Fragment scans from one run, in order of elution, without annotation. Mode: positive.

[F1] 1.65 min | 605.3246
605.318 100
547.361 99
485.285 20
546.354 17
184.073 11
59.062 9
545.333 7
443.169 7
529.319 6
217.092 5
575.303 5
529.351 5
425.163 4
518.324 4
587.418 4
528.343 3
520.325 3
502.203 3

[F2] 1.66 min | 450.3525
450.356 100
433.206 36
433.153 16
415.315 6
155.070 6
111.048 2
432.335 2
387.325 2
88.109 2
239.146 2
98.986 2
389.190 1

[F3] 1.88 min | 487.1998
487.202 100
219.056 15
353.130 5
443.327 4
469.387 3
353.113 3
452.388 1
443.308 1
172.142 1
171.138 1

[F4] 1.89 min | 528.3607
528.363 100
469.291 41
487.200 10
329.204 4
339.283 4
104.106 4
425.264 3
498.786 2
328.197 2
289.269 2
511.397 2
161.019 1
133.085 1
184.074 1
504.343 1
510.298 1
478.315 1
451.288 1

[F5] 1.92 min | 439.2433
319.195 100
379.217 21
439.248 12
337.207 11
320.200 4
422.363 2
135.082 2
263.126 1
366.379 1
161.135 1
394.371 1

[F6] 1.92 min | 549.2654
532.278 100
59.062 48
119.086 33
184.071 22
133.065 9
489.312 9
490.253 8
120.088 8
531.349 7
412.184 7
437.185 6
263.127 6
268.151 6
319.195 6
532.245 6
398.211 5
185.078 5
264.133 5

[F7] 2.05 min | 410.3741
410.376 100
59.062 63
149.023 3
369.210 2
59.084 1

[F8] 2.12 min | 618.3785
618.377 100
88.113 30
531.278 2
616.400 1
119.086 1
533.345 1

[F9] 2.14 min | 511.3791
184.073 100
493.348 41
455.135 38
185.077 27
104.108 20
105.111 6
328.294 6
125.000 5
509.731 3
86.098 3
258.112 2
473.144 2
327.289 2

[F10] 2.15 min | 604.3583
604.364 100
74.098 9
531.286 7
411.182 3
587.430 3
544.340 2
119.086 2
73.079 1

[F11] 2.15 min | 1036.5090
531.275 100
548.301 42
1036.510 30
397.202 5
119.087 4
411.182 4
307.119 2
263.127 2
506.358 1
133.066 1
235.149 1

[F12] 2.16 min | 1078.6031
531.275 100
548.302 38
397.202 6
119.086 4
590.333 4
411.180 3
589.328 3
307.118 2
263.129 2
133.064 1
548.370 1

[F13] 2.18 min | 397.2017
296.199 100
119.086 55
397.202 55
295.196 27
314.207 27
356.220 14
313.201 8
355.228 6
380.346 5
197.130 5
315.165 5
111.045 5
91.056 4
356.237 4
263.129 3
337.263 3
274.971 3
352.314 2

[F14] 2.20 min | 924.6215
394.353 100
377.328 62
195.123 33
924.616 17
531.273 6
804.552 2
548.299 2
864.605 2
804.524 2
133.086 1
510.338 1
864.644 1
548.320 1
608.452 1
608.430 1
668.510 1

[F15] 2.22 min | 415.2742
295.194 100
355.215 27
313.206 22
415.276 6
373.228 5
119.085 2
331.219 2
296.197 1

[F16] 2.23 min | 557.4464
301.210 100
557.450 41
437.198 19
497.260 11
453.212 7
497.203 7
471.238 6
119.085 4
395.187 3
455.188 3
408.318 3
540.450 2
539.410 2
264.248 2
317.179 2
473.367 1
263.120 1

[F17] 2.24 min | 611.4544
295.195 100
551.435 74
313.205 29
576.474 24
611.449 24
594.482 18
355.214 13
558.454 11
279.230 8
280.233 6
404.358 6
569.443 5
277.216 4
524.359 3
294.265 3
540.449 3
510.357 3
373.227 2

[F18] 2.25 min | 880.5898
531.273 100
548.301 47
880.603 19
350.322 12
119.085 8
333.300 6
397.200 5
263.126 5
151.096 4
307.116 3
624.359 3
411.166 2
397.177 2
411.184 2
133.065 2
529.584 2
624.462 2
820.515 1

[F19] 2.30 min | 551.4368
534.282 100
295.193 46
551.430 39
119.085 27
120.090 12
266.144 10
133.064 9
399.200 8
237.159 7
533.283 6
413.183 6
414.195 5
121.090 5
309.119 4
134.066 4
400.220 4
313.196 4
238.162 3

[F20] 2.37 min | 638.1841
638.186 100
321.210 14
578.457 14
322.217 12
621.317 9
526.221 7
339.223 4
318.274 4
381.240 4
577.444 3
621.290 3
340.229 2
316.284 2
565.216 2
295.201 2
524.220 2
120.060 2
636.145 1

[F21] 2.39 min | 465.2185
331.147 100
235.147 98
220.126 59
237.162 29
361.205 23
405.214 17
223.152 14
465.225 13
225.069 12
403.213 10
281.111 8
236.117 7
384.337 7
119.086 7
208.126 6
197.074 5
448.343 5
313.132 4

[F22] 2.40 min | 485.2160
485.219 100
305.233 71
365.255 44
321.212 34
323.244 28
429.159 23
365.284 19
381.262 14
383.259 14
327.230 12
468.381 9
425.263 9
279.121 6
297.138 6
425.318 6
383.290 6
223.053 6
450.375 5

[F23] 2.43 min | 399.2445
399.250 100
321.209 68
338.963 50
199.070 35
256.966 18
299.162 16
357.281 14
339.223 5
57.074 4

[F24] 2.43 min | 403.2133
403.214 100
321.218 15
343.205 10
295.201 5
321.200 4
284.262 4
159.122 3

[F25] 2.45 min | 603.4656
321.211 100
603.466 89
339.220 18
483.199 2

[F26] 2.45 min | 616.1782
616.175 100
557.169 21
338.233 2
557.122 1

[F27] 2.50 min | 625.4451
625.444 100
524.373 40
563.301 23
59.063 19
343.214 12
590.486 9
507.305 8
565.358 6
506.366 6
104.105 5
507.276 4
88.114 2
524.338 2

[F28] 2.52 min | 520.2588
377.091 100
503.228 98
433.153 66
321.030 34
520.255 26
184.074 15
147.019 11
502.335 9
479.187 7
447.176 6
503.405 6
241.063 4
335.186 4
467.383 4
165.032 3
240.160 3
239.159 3
104.106 3

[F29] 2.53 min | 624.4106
624.413 100
562.311 94
562.328 52
506.286 40
508.275 38
59.062 25
564.313 13
449.234 12
606.375 7
589.478 7
104.111 6
162.948 4
59.072 3
105.113 3

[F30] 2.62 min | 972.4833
637.304 100
654.331 32
972.482 24
581.243 16
638.308 4
525.179 2

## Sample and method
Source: Homo sapiens
This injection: material: plasma; clinical group: control
Study: Metabolomics Workbench ST000669 - GNPS - Characterization of Retinal Exudates in Coats Disease - lipid profile
Tags: Metabolomics Workbench, ST000669, MS analysis
